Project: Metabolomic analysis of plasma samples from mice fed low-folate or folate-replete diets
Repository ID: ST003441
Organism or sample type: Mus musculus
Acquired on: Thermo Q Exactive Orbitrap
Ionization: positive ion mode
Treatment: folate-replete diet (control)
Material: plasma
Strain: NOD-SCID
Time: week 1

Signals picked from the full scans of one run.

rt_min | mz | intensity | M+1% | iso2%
2.41 | 124.043 | 2.8e5 | - | -
2.41 | 166.053 | 2.2e5 | - | -
2.41 | 599.503 | 1.9e5 | - | -
2.43 | 101.060 | 1.1e6 | - | -
2.43 | 260.185 | 9.1e5 | 18 | -
2.43 | 134.027 | 8.2e5 | - | -
2.43 | 816.639 | 2.5e5 | - | -
2.43 | 106.065 | 2.2e5 | - | -
2.43 | 146.118 | 1.8e5 | - | -
2.43 | 99.055 | 1.3e5 | - | -
2.45 | 174.112 | 6.9e5 | - | -
2.45 | 199.181 | 1.6e5 | - | -
2.45 | 804.403 | 1.3e5 | - | -
2.47 | 76.039 | 6.1e5 | - | -
2.47 | 126.074 | 2.5e5 | - | -
2.47 | 74.096 | 1.9e5 | - | -
2.47 | 222.053 | 1.5e5 | - | -
2.47 | 136.062 | 1.5e5 | - | -
2.49 | 181.026 | 1.2e6 | - | -
2.49 | 608.464 | 2.2e5 | - | -
2.49 | 171.076 | 2.1e5 | - | -
2.49 | 198.053 | 1.6e5 | - | -
2.49 | 213.123 | 1.5e5 | - | -
2.51 | 169.097 | 1.1e6 | 12 | -
2.51 | 402.357 | 1.1e6 | - | -
2.51 | 302.205 | 2.2e5 | - | -
2.51 | 136.108 | 1.6e5 | - | -
2.51 | 126.055 | 1.3e5 | - | -
2.51 | 220.107 | 1.2e5 | - | -
2.53 | 189.148 | 1.8e5 | - | -
2.53 | 131.090 | 1.7e5 | - | -
2.53 | 838.559 | 1.5e5 | - | -
2.54 | 171.138 | 2.0e5 | - | -
2.54 | 128.071 | 1.5e5 | - | -
2.54 | 824.555 | 1.2e5 | - | -
2.56 | 122.060 | 2.1e5 | - | -
2.56 | 154.123 | 2.0e5 | - | -
2.56 | 241.191 | 1.6e5 | - | -
2.56 | 130.065 | 1.1e5 | - | -
2.56 | 125.096 | 1.0e5 | - | -
2.58 | 91.054 | 6.7e5 | - | -
2.58 | 152.071 | 3.4e5 | - | -
2.58 | 304.300 | 2.1e5 | - | -
2.58 | 149.060 | 1.6e5 | - | -
2.58 | 502.293 | 1.1e5 | - | -
2.58 | 116.115 | 1.0e5 | - | -
2.60 | 84.508 | 1.1e6 | - | -
2.60 | 224.041 | 2.7e5 | - | -
2.60 | 689.557 | 2.1e5 | - | -
2.60 | 290.269 | 1.9e5 | - | -
2.60 | 286.201 | 1.5e5 | - | -
2.60 | 370.354 | 1.2e5 | - | -
2.60 | 173.117 | 1.2e5 | - | -
2.60 | 177.041 | 1.2e5 | - | -
2.60 | 185.117 | 1.1e5 | - | -
2.62 | 173.081 | 2.9e5 | - | -
2.62 | 184.070 | 2.0e5 | - | -
2.62 | 829.554 | 1.9e5 | - | -
2.62 | 454.292 | 1.7e5 | - | -
2.62 | 619.163 | 1.6e5 | - | -
2.62 | 183.113 | 1.6e5 | - | -
2.62 | 89.953 | 1.4e5 | - | -
2.62 | 84.060 | 1.1e5 | - | -
2.64 | 768.551 | 3.3e5 | - | -
2.64 | 251.037 | 3.2e5 | - | -
2.64 | 888.567 | 3.0e5 | - | -
2.64 | 163.133 | 2.6e5 | - | -
2.64 | 176.071 | 2.3e5 | - | -
2.64 | 212.087 | 2.3e5 | - | -
2.64 | 88.039 | 2.1e5 | - | -
2.64 | 431.392 | 1.9e5 | - | -
2.64 | 767.576 | 1.9e5 | - | -
2.64 | 539.390 | 1.8e5 | - | -
2.64 | 478.328 | 1.5e5 | - | -
2.66 | 84.508 | 1.0e6 | - | -
2.66 | 135.096 | 3.1e5 | - | -
2.66 | 434.334 | 1.6e5 | - | -
2.66 | 80.049 | 1.4e5 | - | -
2.68 | 168.123 | 1.0e6 | - | -
2.68 | 132.102 | 6.2e5 | - | -
2.68 | 92.732 | 2.8e5 | - | -
2.68 | 796.524 | 2.4e5 | - | -
2.68 | 85.064 | 2.2e5 | - | -
2.68 | 793.556 | 1.6e5 | - | -
2.68 | 136.108 | 1.6e5 | - | -
2.68 | 766.536 | 1.5e5 | - | -
2.68 | 841.065 | 1.4e5 | - | -
2.70 | 284.331 | 3.2e5 | - | -
2.70 | 900.799 | 1.7e5 | - | -
2.70 | 621.063 | 1.7e5 | - | -
2.70 | 126.066 | 1.3e5 | - | -
2.72 | 180.102 | 6.9e5 | - | -
2.72 | 88.021 | 2.4e5 | - | -
2.72 | 86.096 | 1.7e5 | - | -
2.72 | 184.133 | 1.5e5 | - | -
2.72 | 155.070 | 1.5e5 | - | -
2.74 | 254.188 | 4.0e5 | - | -
2.74 | 206.139 | 2.4e5 | - | -
2.74 | 184.170 | 1.4e5 | - | -
2.74 | 141.066 | 1.0e5 | - | -
